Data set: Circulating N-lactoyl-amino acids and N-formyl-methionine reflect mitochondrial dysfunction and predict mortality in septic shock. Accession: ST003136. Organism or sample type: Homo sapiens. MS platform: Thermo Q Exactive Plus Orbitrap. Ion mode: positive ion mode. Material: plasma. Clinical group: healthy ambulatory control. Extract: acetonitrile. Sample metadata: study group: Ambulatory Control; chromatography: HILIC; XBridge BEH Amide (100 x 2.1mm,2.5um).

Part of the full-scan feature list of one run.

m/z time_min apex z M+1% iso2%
294.939 6.03 6.0e5 - - -
109.026 6.03 4.8e5 - - -
169.980 6.03 2.3e5 - - -
128.949 6.05 9.2e5 - - -
365.031 6.05 8.3e5 - - -
106.972 6.05 3.0e5 - - -
955.904 6.05 2.9e5 - - -
541.951 6.05 2.8e5 - - -
616.413 6.05 2.5e5 - - -
686.937 6.05 2.2e5 - - -
803.879 6.05 2.0e5 - - -
442.950 6.05 1.6e5 - - -
615.912 6.07 7.9e5 - - -
274.911 6.07 7.3e5 - - -
128.960 6.07 3.6e5 - - -
780.419 6.07 3.4e5 - - -
199.991 6.07 3.2e5 - - -
399.927 6.07 2.7e5 - - -
178.009 6.07 2.5e5 - - -
214.006 6.09 1.2e6 - - -
170.092 6.09 1.1e6 - - -
148.060 6.09 9.9e5 - - -
656.914 6.09 8.0e5 - - -
750.897 6.09 7.8e5 - - -
586.891 6.09 7.3e5 - - -
296.009 6.09 7.2e5 - - -
574.911 6.09 6.8e5 - - -
214.056 6.09 6.4e5 - - -
902.922 6.09 6.2e5 - - -
791.899 6.09 5.6e5 - - -
646.913 6.09 5.6e5 - - -
460.924 6.09 5.4e5 - - -
627.892 6.09 3.7e5 - - -
522.430 6.09 3.3e5 - - -
844.881 6.09 2.5e5 - - -
598.872 6.09 2.3e5 - - -
575.412 6.09 2.1e5 - - -
548.079 6.11 1.2e6 - - -
630.082 6.11 1.1e6 - - -
533.909 6.11 6.9e5 - - -
520.920 6.11 6.3e5 - - -
712.084 6.11 5.5e5 - - -
563.431 6.11 4.9e5 - - -
873.901 6.11 4.4e5 - - -
324.052 6.11 4.1e5 - - -
187.082 6.11 3.8e5 - - -
624.930 6.11 3.7e5 - - -
422.885 6.11 3.5e5 - - -
794.088 6.11 2.1e5 - - -
294.964 6.13 9.7e5 - - -
914.903 6.13 6.3e5 - - -
604.433 6.13 5.0e5 - - -
810.917 6.13 4.9e5 - - -
950.961 6.13 4.4e5 - - -
709.895 6.13 4.2e5 - - -
739.418 6.13 3.7e5 - - -
428.124 6.13 3.5e5 - - -
266.608 6.13 3.4e5 - - -
481.429 6.13 3.3e5 - - -
271.421 6.13 3.2e5 - - -
105.582 6.13 2.8e5 - - -
104.408 6.13 2.8e5 - - -
474.000 6.13 2.7e5 - - -
415.959 6.13 2.6e5 - - -
269.987 6.13 2.3e5 - - -
985.428 6.13 2.3e5 - - -
636.945 6.13 2.0e5 - - -
360.946 6.13 1.9e5 - - -
188.398 6.13 1.9e5 - - -
518.966 6.15 1.1e6 - - -
592.452 6.15 1.0e6 - - -
350.984 6.15 9.3e5 - - -
668.894 6.15 8.4e5 - - -
697.915 6.15 8.4e5 - - -
861.921 6.15 8.2e5 - - -
376.967 6.15 7.2e5 - - -
727.437 6.15 6.9e5 - - -
989.986 6.15 6.7e5 2 67 -
686.436 6.15 6.4e5 - - -
704.981 6.15 6.2e5 - - -
961.466 6.15 4.9e5 - - -
768.438 6.15 4.8e5 - - -
378.921 6.15 4.1e5 - - -
434.984 6.15 3.9e5 - - -
821.421 6.15 3.6e5 - - -
850.441 6.15 3.4e5 - - -
278.944 6.15 3.3e5 - - -
862.422 6.15 2.9e5 - - -
354.009 6.15 2.9e5 - - -
560.982 6.15 2.2e5 - - -
554.942 6.15 2.2e5 - - -
93.666 6.15 2.1e5 - - -
185.609 6.15 2.1e5 - - -
524.953 6.15 1.6e5 - - -
600.968 6.15 1.6e5 - - -
681.018 6.17 1.1e6 - - -
75.444 6.17 1.1e6 - - -
756.459 6.17 9.7e5 - - -
228.022 6.17 9.3e5 - - -
931.943 6.17 9.2e5 - - -
